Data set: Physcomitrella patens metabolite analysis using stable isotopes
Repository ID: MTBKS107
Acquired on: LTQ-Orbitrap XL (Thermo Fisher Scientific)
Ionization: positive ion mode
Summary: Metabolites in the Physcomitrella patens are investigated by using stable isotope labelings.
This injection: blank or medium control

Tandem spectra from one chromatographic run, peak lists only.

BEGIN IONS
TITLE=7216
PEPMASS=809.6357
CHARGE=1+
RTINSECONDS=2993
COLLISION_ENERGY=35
395.7080 33
481.1491 27
491.4651 23
534.4721 35
537.4786 46
539.4139 34
675.5325 86
676.4067 37
681.6419 27
698.5601 41
744.9765 22
748.1290 100
791.6960 27
792.6754 39
END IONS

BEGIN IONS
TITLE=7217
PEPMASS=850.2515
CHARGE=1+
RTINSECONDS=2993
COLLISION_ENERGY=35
267.0343 22
281.0693 35
325.1794 11
341.1508 12
355.0552 100
371.2545 20
429.0685 38
444.9547 59
502.8268 26
518.8464 10
576.6548 16
814.0521 63
814.6673 45
831.8968 18
END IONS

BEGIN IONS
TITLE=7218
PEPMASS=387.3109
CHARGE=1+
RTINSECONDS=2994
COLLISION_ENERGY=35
114.9833 1
119.0519 15
133.0553 13
135.0379 100
137.1207 2
151.0372 16
175.9099 1
END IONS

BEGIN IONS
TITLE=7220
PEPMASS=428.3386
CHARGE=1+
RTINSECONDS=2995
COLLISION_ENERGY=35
341.0042 11
358.3060 1
387.2383 100
403.8856 9
404.7683 50
409.3334 2
410.1753 1
410.9989 2
END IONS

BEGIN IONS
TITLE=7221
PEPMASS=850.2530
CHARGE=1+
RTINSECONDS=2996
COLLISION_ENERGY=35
250.9998 6
267.0768 24
281.1313 27
341.1050 27
355.0162 100
370.7219 20
371.3471 8
428.9697 25
444.9628 25
503.0115 26
518.9981 11
576.1660 7
814.5077 83
831.3456 12
END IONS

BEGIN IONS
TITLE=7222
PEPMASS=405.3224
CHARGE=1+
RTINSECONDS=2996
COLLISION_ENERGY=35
123.1031 8
155.2004 6
227.2696 4
270.1445 5
293.1712 12
303.0213 3
317.1089 3
321.1170 10
334.2853 5
342.3338 12
349.1175 5
377.2526 11
387.3675 100
388.2234 16
END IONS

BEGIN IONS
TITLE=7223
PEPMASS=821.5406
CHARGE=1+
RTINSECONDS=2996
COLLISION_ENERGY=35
327.3727 4
367.3488 2
369.1332 3
423.1982 4
433.3733 4
495.3567 100
496.2980 14
549.3903 71
550.3908 13
569.4344 2
695.4694 44
696.3651 5
END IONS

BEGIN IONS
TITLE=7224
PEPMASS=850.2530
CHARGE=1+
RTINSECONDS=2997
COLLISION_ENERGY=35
249.1435 8
250.0402 6
251.3151 12
266.9380 17
281.0828 37
355.0607 77
356.1132 55
371.0304 26
428.8871 19
430.0011 18
444.7341 22
502.9144 13
814.3753 100
815.4476 93
END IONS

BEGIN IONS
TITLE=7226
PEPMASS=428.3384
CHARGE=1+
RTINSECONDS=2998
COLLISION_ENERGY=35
341.0059 17
378.9545 1
383.0125 1
387.2196 100
397.1651 2
402.9446 2
403.9030 7
404.8275 45
409.2578 3
410.6730 3
411.3904 2
END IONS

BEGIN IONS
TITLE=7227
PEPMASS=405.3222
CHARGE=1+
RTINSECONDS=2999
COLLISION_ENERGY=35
159.2074 6
203.1394 6
221.0007 7
244.8897 7
319.0046 7
330.7534 16
333.8994 6
334.9808 8
342.8980 8
355.7994 11
374.0886 16
387.2433 100
388.2369 14
389.0965 8
END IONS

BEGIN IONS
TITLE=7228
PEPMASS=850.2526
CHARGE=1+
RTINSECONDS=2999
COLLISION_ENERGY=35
251.1293 11
266.9733 19
281.1589 37
325.1266 6
341.0195 16
355.1618 100
370.8842 22
429.0177 21
444.3583 7
445.1028 5
502.8391 22
519.1465 5
814.0952 32
814.7150 38
END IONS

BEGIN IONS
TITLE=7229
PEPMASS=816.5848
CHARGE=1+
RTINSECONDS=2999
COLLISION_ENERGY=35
327.2222 55
401.2889 12
527.2773 100
529.1115 3
545.0681 2
637.1717 2
654.3753 1
655.1478 12
798.4172 6
799.0392 19
END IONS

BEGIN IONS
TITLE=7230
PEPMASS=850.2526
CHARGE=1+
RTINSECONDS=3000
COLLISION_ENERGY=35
267.1383 23
281.1336 28
342.1116 8
355.2391 41
356.0972 28
428.9658 10
429.9987 22
445.9614 10
503.1282 20
593.0501 7
762.9711 9
801.3636 11
814.5499 46
815.5480 100
END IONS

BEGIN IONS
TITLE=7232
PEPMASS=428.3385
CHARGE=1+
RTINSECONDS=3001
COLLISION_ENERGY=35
341.1067 14
358.7557 2
387.2045 100
403.8536 8
404.8404 44
409.1279 2
410.4675 2
411.4014 1
END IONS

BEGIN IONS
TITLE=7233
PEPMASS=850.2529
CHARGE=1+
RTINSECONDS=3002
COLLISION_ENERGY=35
250.9799 6
267.1111 20
281.1521 51
341.1502 11
355.1562 100
370.8743 15
429.0572 24
445.0364 20
519.0233 10
576.1774 6
576.8317 5
813.4982 10
814.5357 77
831.4501 9
END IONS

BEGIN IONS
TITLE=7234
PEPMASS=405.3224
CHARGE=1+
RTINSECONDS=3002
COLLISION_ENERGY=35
157.0758 43
176.2201 31
219.2734 40
220.2398 33
235.1229 45
262.1473 59
303.0771 27
323.7076 30
348.0701 23
356.0628 44
359.4311 100
361.4409 43
377.3142 32
389.3970 47
END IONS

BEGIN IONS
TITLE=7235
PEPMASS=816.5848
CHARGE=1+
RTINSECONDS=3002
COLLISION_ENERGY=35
327.2908 60
401.2948 7
454.8437 1
527.2715 100
529.2904 2
545.0815 2
637.1843 2
654.6100 5
655.4300 12
799.0480 24
END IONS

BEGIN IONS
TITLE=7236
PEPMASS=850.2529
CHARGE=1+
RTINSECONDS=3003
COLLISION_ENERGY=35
267.0243 14
281.1097 22
282.1898 12
341.0491 16
341.9561 13
355.1673 76
356.1295 20
370.9003 21
428.8909 24
445.0461 20
502.8262 14
813.4760 20
814.7142 100
815.7488 30
END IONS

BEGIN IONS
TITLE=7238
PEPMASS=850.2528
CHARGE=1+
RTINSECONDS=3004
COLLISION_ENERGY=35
251.1624 5
266.9918 14
281.1696 36
325.1339 6
341.1210 15
355.0516 100
370.9088 26
429.0516 27
445.0707 23
502.8366 31
518.8168 8
576.5969 11
813.9313 14
814.5793 50
END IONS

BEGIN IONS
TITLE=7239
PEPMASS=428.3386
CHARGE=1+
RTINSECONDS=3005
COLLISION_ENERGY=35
157.0350 1
201.2390 2
268.0771 2
338.0674 2
341.1641 6
358.3242 2
365.0290 2
382.1368 3
387.2036 100
392.9948 3
397.1825 8
404.4546 15
405.0909 17
410.7281 12
END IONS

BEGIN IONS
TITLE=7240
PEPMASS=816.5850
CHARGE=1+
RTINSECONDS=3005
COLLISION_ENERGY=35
327.3374 46
401.2579 9
527.3223 100
529.1377 2
545.0933 1
636.9816 2
654.4980 3
655.2599 10
673.0233 1
798.4562 6
799.0876 16
END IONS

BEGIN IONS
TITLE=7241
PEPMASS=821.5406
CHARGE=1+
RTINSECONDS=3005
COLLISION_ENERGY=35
327.3319 3
367.3964 3
369.2618 2
423.2983 2
433.4670 3
495.3818 100
496.4062 10
549.4160 65
550.3914 9
569.4475 1
695.4825 38
696.4781 9
END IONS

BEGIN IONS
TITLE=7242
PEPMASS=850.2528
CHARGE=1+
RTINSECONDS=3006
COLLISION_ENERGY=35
267.0488 12
281.1408 42
325.0652 14
341.0752 26
355.0935 100
355.9766 29
370.7700 23
429.0118 30
444.8674 17
502.9312 12
503.8207 13
813.9654 46
814.7319 83
815.6776 68
END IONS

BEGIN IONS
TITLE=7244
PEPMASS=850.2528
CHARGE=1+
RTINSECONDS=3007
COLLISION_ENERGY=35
251.0894 6
267.0015 13
281.2059 41
325.1505 8
341.1205 12
354.9955 100
370.9054 32
428.9407 25
444.9114 31
502.8685 32
518.9628 6
576.6472 10
813.3627 4
814.5257 63
END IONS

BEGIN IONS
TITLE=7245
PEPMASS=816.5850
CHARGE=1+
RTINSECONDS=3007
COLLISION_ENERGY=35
327.3303 51
401.2781 9
527.3840 100
529.0981 3
636.7801 2
654.5467 3
655.3533 11
798.3597 4
799.0457 17
END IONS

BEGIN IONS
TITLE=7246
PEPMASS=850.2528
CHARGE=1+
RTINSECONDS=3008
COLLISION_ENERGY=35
281.1088 32
355.1273 78
356.1077 25
371.0628 25
429.2286 17
444.9637 31
446.2097 16
502.8419 38
503.7718 20
805.3237 12
814.0406 38
815.2463 100
815.9304 23
832.5184 14
END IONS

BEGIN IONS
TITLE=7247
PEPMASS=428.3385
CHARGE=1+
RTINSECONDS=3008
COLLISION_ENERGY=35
256.0462 2
279.2924 4
298.2455 2
311.7475 2
321.3092 2
336.1293 2
336.9421 3
341.0931 10
382.2989 4
387.2922 100
397.2638 8
401.0685 2
411.3563 5
412.2716 3
END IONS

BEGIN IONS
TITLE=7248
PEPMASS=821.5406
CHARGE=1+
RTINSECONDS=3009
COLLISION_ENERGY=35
327.3235 3
349.2897 1
367.2321 1
369.1346 4
423.2508 3
433.3327 3
495.2358 100
496.4185 12
549.3357 63
550.3718 9
695.4222 38
696.4685 10
END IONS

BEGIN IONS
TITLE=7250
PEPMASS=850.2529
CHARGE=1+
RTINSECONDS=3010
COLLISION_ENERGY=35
266.9817 15
281.0962 33
325.0519 8
341.0398 17
355.0457 100
370.9832 29
429.0071 23
444.8514 23
502.8315 26
518.7310 8
576.0135 5
576.7050 11
814.4448 57
815.5702 6
END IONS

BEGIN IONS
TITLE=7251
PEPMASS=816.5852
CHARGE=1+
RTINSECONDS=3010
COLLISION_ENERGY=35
327.2414 52
401.2917 9
527.2521 100
529.1249 2
544.9299 1
636.3994 1
637.1556 1
654.3414 1
655.2189 9
798.0875 1
799.0942 20
END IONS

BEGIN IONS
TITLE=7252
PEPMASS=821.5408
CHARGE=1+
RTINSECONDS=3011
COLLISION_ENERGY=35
295.2512 1
327.3394 2
367.3375 2
369.2243 4
423.3529 3
433.4423 3
495.3364 100
496.3915 14
549.4047 63
550.3017 12
569.3777 2
695.4549 38
696.3670 4
END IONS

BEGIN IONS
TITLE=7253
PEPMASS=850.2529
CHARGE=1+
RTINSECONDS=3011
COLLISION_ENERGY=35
267.0306 21
281.1617 27
325.0459 25
341.2425 18
355.1420 65
356.0179 16
370.9727 11
429.0258 15
444.7534 12
445.8756 13
502.9039 13
592.6160 12
814.4904 83
815.4964 100
END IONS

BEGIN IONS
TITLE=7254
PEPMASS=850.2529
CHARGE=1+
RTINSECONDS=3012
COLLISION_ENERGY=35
267.0493 26
281.1842 24
340.8934 20
355.0160 62
356.0948 22
357.0918 45
370.9859 17
445.0907 14
446.0861 20
502.9603 15
503.9448 19
815.5720 100
816.5727 72
833.3748 19
END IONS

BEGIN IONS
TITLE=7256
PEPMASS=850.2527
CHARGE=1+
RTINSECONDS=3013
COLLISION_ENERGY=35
251.1346 6
267.1105 15
281.0819 35
325.0416 7
341.0932 18
355.0801 100
371.0172 29
428.9511 25
444.8739 31
502.9356 24
518.7737 10
576.4885 11
813.4987 7
814.6042 67
END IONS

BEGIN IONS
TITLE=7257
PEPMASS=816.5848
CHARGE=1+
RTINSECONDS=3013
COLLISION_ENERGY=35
327.2928 55
401.2797 11
527.3035 100
529.3167 2
545.0462 2
637.0177 2
654.1638 2
655.3109 13
672.9855 2
798.2576 2
799.0427 24
END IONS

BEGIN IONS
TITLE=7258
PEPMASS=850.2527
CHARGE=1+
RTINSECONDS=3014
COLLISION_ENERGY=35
267.0549 26
268.0788 10
281.1018 23
282.2096 23
341.1436 26
342.0657 18
355.0419 56
356.1042 41
371.2675 10
445.6590 14
503.1794 11
576.7982 15
814.3317 36
815.4310 100
END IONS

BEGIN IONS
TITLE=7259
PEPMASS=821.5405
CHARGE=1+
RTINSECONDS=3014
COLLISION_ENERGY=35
327.3897 2
367.2452 2
369.2123 2
423.3325 3
433.3625 2
495.2798 100
496.2610 8
549.3724 59
550.4094 11
695.4267 32
696.4559 8
END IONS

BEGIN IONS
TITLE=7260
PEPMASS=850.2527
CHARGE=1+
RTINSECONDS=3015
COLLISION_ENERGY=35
251.0353 9
281.1615 32
282.2249 10
298.7913 9
325.3539 9
342.2234 8
355.0242 52
356.0795 34
357.1052 9
446.3022 24
503.8828 8
519.4053 14
815.3930 54
816.6896 100
END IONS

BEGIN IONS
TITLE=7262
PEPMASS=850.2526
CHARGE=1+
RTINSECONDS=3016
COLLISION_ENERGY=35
250.9720 7
267.0431 15
281.2019 39
325.0616 7
341.0471 15
355.0991 100
370.8871 25
429.0037 26
444.9384 28
502.8428 26
518.7376 7
576.1177 7
576.8629 10
814.4604 53
END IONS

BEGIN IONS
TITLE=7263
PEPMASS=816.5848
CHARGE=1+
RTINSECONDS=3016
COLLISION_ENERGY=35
327.2591 55
401.2296 10
527.3784 100
529.2597 1
544.9407 2
636.9200 2
654.2364 2
655.1421 11
798.1917 2
799.1159 25
END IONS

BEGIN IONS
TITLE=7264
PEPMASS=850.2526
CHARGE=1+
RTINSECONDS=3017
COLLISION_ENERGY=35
251.0359 12
267.1392 21
267.9823 10
281.1182 25
281.9588 30
355.1639 51
356.1255 41
371.2223 25
428.8867 11
502.9206 12
504.0662 20
813.7753 19
814.7059 77
815.6354 100
END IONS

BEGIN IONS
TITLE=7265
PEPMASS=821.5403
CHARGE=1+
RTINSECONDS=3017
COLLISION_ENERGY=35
327.3179 2
349.3117 1
367.2994 2
369.3177 2
423.4105 3
433.3541 2
495.3326 100
496.4355 11
549.3978 70
550.4537 10
695.4559 34
696.5526 6
END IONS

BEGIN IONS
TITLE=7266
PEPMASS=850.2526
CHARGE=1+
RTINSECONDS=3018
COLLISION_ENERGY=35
281.0582 45
282.1549 12
355.0746 57
356.0460 32
357.1984 45
370.9547 21
431.0659 10
445.0993 12
503.2408 23
813.2956 11
815.1583 88
815.8253 20
816.4765 100
833.6485 18
END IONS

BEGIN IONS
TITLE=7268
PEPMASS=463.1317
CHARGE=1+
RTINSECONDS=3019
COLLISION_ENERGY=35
133.0794 3
149.0668 13
166.9144 6
191.1239 3
193.0643 16
194.1058 3
195.1444 3
207.1359 16
209.0461 4
223.0977 23
281.1165 11
296.8840 35
370.9486 67
444.8622 100
END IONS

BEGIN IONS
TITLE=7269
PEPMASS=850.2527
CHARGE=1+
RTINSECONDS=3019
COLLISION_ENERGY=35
266.9223 6
281.1071 35
296.8721 5
325.0316 6
341.0580 11
355.0793 100
371.0294 29
428.9284 14
444.9662 22
503.0430 13
580.4300 5
761.3940 10
813.7530 9
814.5422 41
END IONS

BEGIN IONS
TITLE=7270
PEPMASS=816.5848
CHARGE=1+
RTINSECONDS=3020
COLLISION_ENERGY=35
327.2940 56
401.1823 11
527.3019 100
529.2591 2
544.9736 1
636.5301 3
637.2801 1
654.5876 7
655.3949 9
799.0020 21
END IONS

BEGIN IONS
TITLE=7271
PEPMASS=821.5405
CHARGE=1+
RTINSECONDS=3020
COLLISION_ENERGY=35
327.2966 3
349.2343 1
367.2338 4
369.1885 2
423.2999 3
433.4080 2
495.2788 100
496.3544 11
549.3633 66
550.5178 10
695.4611 37
696.3699 8
END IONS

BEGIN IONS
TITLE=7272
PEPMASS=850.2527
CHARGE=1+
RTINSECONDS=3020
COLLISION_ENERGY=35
281.2323 21
325.1754 8
341.1845 18
355.0979 76
356.1639 18
370.8627 9
429.0310 9
429.9623 8
444.8381 32
502.9232 15
577.2841 8
592.1360 8
814.4483 100
815.5181 68
END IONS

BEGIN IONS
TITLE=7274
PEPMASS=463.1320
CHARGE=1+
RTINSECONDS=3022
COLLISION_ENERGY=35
133.1011 2
149.0597 13
166.9219 6
191.0835 2
193.1645 11
194.1004 2
207.1050 12
209.1646 4
223.0864 26
224.9855 2
281.1421 9
296.9646 39
370.9142 64
444.9153 100
END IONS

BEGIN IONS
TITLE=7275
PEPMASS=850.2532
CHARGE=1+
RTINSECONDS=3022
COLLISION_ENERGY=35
251.0779 16
281.1980 23
325.0306 6
341.0403 10
355.0552 100
370.9555 16
429.0179 11
444.5412 12
445.2708 7
502.7354 10
576.3176 6
804.5828 8
812.8609 8
814.3474 57
END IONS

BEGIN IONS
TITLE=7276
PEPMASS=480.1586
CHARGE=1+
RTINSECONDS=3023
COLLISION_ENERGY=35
257.1018 9
283.3378 11
297.0454 53
401.4560 16
416.0219 10
419.3972 15
436.4599 12
437.8582 12
443.2635 19
445.5455 15
449.2221 17
461.3044 48
462.3706 100
463.2068 100
END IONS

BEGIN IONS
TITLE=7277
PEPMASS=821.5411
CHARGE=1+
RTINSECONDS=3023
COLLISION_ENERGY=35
327.2383 2
367.3669 1
369.1632 2
423.3684 2
433.4093 3
495.3282 100
496.2906 11
549.4033 66
550.5108 8
695.4396 32
696.4680 7
END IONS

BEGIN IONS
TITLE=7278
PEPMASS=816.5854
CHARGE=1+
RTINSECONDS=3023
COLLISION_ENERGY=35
327.2778 53
383.1345 2
401.2574 8
527.3817 100
529.1605 2
545.1512 2
637.0588 3
654.8723 7
655.5211 5
798.7191 15
799.4387 5
END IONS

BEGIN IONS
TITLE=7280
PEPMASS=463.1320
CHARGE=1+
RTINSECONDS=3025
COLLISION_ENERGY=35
133.0988 2
149.1729 12
166.9273 8
193.1245 15
194.1133 2
195.1617 2
207.0868 15
209.1918 3
223.1706 25
281.1023 11
296.3483 3
297.0508 36
370.9745 63
444.8943 100
END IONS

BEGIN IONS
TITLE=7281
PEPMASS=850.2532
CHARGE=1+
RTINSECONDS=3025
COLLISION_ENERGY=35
249.0672 9
251.1080 5
266.9419 23
281.1219 41
324.7310 11
341.0589 11
355.0792 100
370.9709 18
429.0059 25
444.9340 27
502.9069 28
798.3322 5
804.3181 7
814.2715 71
END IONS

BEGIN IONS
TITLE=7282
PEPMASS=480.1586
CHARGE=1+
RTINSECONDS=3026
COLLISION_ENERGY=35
286.8460 22
297.3036 42
335.3465 38
385.2194 19
407.4716 32
419.2255 66
421.2214 23
433.2197 14
443.3316 23
444.5186 20
445.3275 39
449.0661 17
461.4925 90
463.3807 100
END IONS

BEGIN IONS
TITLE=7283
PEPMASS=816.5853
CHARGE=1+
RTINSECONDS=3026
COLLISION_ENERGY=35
254.9148 1
327.2458 50
401.3146 9
527.3135 100
544.8364 1
637.0762 2
654.5861 4
655.2950 14
672.8902 2
799.0035 27
END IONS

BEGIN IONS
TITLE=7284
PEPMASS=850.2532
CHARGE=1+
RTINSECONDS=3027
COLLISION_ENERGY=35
267.1585 17
281.0934 21
355.1069 100
356.0611 29
370.9039 8
429.0352 27
502.9401 17
504.0436 18
518.9698 14
576.7757 29
733.6060 10
813.9138 19
815.3550 76
832.7475 11
END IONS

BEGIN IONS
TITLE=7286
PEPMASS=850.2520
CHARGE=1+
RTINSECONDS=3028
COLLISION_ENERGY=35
251.0259 7
267.0560 15
281.1606 34
325.1810 9
341.0975 13
355.0433 100
371.0231 22
428.9929 22
444.8839 23
502.7380 27
518.6877 9
576.7264 10
813.6582 11
814.5764 52
END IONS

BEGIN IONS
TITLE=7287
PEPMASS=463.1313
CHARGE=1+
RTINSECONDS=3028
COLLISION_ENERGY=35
190.9857 7
192.0557 12
193.0846 63
194.1292 39
195.1241 29
207.1739 39
208.0718 29
209.0166 34
225.1246 10
235.1168 6
281.1579 7
371.0521 8
444.9350 100
445.9063 7
END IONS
